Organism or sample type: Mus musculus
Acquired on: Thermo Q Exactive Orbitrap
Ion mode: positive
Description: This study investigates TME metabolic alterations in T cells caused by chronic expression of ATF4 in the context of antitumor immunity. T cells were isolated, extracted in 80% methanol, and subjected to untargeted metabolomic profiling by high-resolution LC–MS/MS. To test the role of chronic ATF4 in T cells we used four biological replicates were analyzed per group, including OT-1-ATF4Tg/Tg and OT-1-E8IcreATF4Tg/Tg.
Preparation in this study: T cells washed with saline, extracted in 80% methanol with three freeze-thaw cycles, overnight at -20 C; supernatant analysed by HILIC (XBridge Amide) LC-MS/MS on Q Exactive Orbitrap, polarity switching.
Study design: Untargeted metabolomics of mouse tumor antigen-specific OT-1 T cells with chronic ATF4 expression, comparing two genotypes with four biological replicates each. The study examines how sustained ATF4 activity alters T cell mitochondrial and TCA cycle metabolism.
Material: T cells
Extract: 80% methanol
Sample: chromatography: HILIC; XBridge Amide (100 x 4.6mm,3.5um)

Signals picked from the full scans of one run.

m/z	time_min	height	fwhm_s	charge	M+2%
206.173	25.73	4.3e4	11	-	-
82.053	25.74	3.8e5	5	-	-
124.093	25.74	1.7e4	23	-	-
314.160	25.76	2.3e4	12	-	-
164.143	25.77	2.1e4	5	-	-
116.082	25.77	1.6e4	5	-	-
83.069	25.78	7.6e4	4	-	-
133.108	25.79	1.6e4	4	-	-
132.097	25.80	6.6e4	14	-	-
83.080	25.80	4.4e4	5	-	-
172.851	25.80	2.1e4	14	-	-
164.082	25.80	1.6e4	5	-	-
83.058	25.84	3.6e5	14	-	-
83.069	25.84	7.2e4	4	-	-
132.098	25.84	5.8e4	8	-	-
285.191	25.84	1.9e4	3	-	-
96.064	25.87	4.1e5	23	-	-
127.123	25.87	3.3e5	35	-	-
84.057	25.87	3.2e5	10	-	-
132.121	25.87	2.1e4	4	-	-
208.180	25.87	1.8e4	7	-	-
144.080	25.87	1.6e4	8	-	-
209.176	25.88	1.8e4	6	-	-
155.129	25.88	1.7e4	11	-	-
95.050	25.90	1.7e4	8	-	-
244.786	25.92	1.7e4	7	-	-
186.995	25.92	1.6e4	11	-	-
